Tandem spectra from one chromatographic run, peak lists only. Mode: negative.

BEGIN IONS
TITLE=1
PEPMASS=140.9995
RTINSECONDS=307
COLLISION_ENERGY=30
72.8007 94
81.8029 98
86.1524 100
END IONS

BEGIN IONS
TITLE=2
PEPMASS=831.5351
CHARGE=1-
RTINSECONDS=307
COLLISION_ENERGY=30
78.9576 3
152.9943 7
197.2434 5
269.2477 100
749.5329 45
END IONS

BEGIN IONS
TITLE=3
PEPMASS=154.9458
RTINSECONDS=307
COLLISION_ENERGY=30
107.0534 2
154.9459 100
END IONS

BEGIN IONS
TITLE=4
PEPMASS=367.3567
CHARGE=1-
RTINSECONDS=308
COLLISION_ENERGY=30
91.8366 1
367.3567 100
END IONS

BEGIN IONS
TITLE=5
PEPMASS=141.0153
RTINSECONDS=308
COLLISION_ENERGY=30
83.0856 77
89.0495 78
93.0878 77
94.9406 84
95.9253 71
115.9314 100
125.0149 97
131.9750 88
END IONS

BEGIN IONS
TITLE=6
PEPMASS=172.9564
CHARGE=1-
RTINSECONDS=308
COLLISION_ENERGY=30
76.9684 2
154.9458 100
172.9564 20
END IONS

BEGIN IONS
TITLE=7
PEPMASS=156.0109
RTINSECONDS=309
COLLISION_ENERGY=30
78.9717 2
79.9794 2
92.0490 50
156.0110 100
END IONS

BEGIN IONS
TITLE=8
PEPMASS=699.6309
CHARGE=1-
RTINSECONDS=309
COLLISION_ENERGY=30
367.3568 100
367.4104 2
END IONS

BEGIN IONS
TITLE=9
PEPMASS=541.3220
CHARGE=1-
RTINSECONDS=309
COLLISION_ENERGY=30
154.9458 62
172.9565 100
205.9733 3
298.2911 2
304.2079 3
323.9777 2
367.3571 18
492.2788 3
530.5812 2
END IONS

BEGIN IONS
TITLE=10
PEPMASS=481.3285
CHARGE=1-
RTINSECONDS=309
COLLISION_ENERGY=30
83.0997 82
203.0785 69
280.1305 73
391.2378 100
END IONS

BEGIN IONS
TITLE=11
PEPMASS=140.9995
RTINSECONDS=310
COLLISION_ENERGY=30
75.0740 84
77.8916 91
83.0120 85
92.0124 96
98.0110 86
117.1335 94
119.0617 100
120.8695 68
130.8459 92
134.1305 79
138.9548 90
END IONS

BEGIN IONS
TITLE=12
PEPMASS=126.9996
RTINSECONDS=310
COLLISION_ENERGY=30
77.7701 87
89.4048 100
END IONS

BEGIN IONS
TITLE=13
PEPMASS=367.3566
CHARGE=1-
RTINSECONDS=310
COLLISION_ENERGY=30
91.8366 1
367.3568 100
END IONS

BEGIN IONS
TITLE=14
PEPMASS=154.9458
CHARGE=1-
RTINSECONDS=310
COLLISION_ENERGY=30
72.9915 1
154.9458 100
END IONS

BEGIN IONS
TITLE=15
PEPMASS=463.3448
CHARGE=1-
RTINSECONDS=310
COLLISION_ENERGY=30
89.9914 2
201.2329 3
279.1130 3
367.3567 100
END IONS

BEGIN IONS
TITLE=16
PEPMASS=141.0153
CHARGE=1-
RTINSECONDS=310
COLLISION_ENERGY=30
76.3253 89
78.5457 100
137.8971 93
END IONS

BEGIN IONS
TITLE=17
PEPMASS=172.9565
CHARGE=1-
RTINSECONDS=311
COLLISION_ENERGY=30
76.9684 2
154.9458 100
172.9564 19
END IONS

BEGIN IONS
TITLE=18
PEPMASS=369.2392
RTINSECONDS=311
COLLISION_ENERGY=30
111.0765 100
END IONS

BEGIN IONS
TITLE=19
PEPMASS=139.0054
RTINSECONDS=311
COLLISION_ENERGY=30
87.6186 3
96.9585 100
103.7357 3
111.1779 3
139.0051 27
END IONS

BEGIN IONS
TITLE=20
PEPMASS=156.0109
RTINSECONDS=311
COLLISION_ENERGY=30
78.9718 3
79.9794 4
92.0490 48
156.0109 100
END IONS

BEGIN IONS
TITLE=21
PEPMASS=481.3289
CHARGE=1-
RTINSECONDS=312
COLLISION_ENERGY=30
73.5426 47
101.2116 54
179.4183 52
201.2277 67
391.2294 100
END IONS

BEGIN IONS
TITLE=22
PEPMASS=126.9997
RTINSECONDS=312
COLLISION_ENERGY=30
76.1908 77
98.4473 83
109.7287 82
110.1567 100
END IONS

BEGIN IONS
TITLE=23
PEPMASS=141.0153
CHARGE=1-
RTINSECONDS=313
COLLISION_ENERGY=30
70.3675 73
73.6347 63
91.5014 52
131.7089 60
134.4878 65
139.1790 61
141.0191 100
END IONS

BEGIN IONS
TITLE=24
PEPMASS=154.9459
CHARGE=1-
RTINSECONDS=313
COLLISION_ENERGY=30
72.9915 2
154.9458 100
END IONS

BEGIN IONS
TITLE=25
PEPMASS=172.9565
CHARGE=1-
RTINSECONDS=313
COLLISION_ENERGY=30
154.9458 100
172.9564 21
END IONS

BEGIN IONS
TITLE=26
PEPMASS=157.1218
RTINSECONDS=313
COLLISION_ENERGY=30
75.0073 5
89.0231 2
93.0523 6
98.9377 15
113.0957 3
113.9246 68
139.0758 3
157.1219 100
END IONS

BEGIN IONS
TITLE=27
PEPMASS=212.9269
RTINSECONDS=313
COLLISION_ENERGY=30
92.0489 16
93.0522 20
136.0418 12
137.0457 10
141.0000 13
142.0035 20
147.0994 49
148.1118 10
149.1151 100
156.0108 8
157.0140 16
END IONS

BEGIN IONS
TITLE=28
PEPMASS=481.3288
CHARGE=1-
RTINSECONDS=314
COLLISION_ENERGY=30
185.2144 80
220.9376 94
268.3190 100
276.8842 91
307.7735 95
END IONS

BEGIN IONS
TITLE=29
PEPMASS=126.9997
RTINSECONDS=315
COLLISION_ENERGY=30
79.8961 100
121.7016 75
END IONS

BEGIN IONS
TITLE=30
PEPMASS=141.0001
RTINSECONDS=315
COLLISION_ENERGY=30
72.2066 83
92.3289 94
97.3007 78
136.1689 100
END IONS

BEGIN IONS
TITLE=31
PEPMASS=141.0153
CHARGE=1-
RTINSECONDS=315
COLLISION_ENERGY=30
76.2180 76
105.5348 79
107.3300 70
115.9197 77
141.0182 100
END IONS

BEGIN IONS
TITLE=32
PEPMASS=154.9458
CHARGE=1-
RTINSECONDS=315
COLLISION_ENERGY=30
72.9915 2
154.9458 100
END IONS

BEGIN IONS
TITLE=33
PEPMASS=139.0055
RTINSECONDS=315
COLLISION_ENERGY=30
96.9585 100
99.0759 5
122.7154 4
139.0054 30
END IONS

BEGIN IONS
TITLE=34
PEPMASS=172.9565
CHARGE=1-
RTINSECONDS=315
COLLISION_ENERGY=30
76.9683 2
154.9458 100
172.9564 20
END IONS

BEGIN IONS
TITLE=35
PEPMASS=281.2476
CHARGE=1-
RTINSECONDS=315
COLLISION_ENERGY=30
197.3814 3
281.2476 100
END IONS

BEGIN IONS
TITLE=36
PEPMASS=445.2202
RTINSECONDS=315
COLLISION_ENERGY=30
133.9468 13
201.1387 17
261.9324 14
313.2556 56
331.2668 100
END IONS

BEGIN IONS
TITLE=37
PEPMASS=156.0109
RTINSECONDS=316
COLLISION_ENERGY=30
78.9717 1
79.9797 2
92.0490 47
156.0110 100
END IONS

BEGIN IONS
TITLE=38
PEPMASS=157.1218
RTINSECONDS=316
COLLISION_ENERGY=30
75.0071 5
92.0490 2
93.0522 4
96.9749 3
98.9375 10
113.9246 52
145.8842 2
157.1218 100
END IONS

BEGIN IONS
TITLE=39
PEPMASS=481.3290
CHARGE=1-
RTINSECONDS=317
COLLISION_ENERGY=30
101.7457 27
119.5927 28
148.5733 32
199.3417 100
268.5764 35
376.3160 37
391.2360 45
END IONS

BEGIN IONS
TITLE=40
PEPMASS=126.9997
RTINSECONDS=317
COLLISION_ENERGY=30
80.7168 100
88.4030 97
END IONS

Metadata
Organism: Homo sapiens
Mass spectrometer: Thermo Q Exactive Plus Orbitrap
This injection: time: time point 14; material: jejunum lumen supernatant; method: CSH, negative mode; factor: Time point 14
Project: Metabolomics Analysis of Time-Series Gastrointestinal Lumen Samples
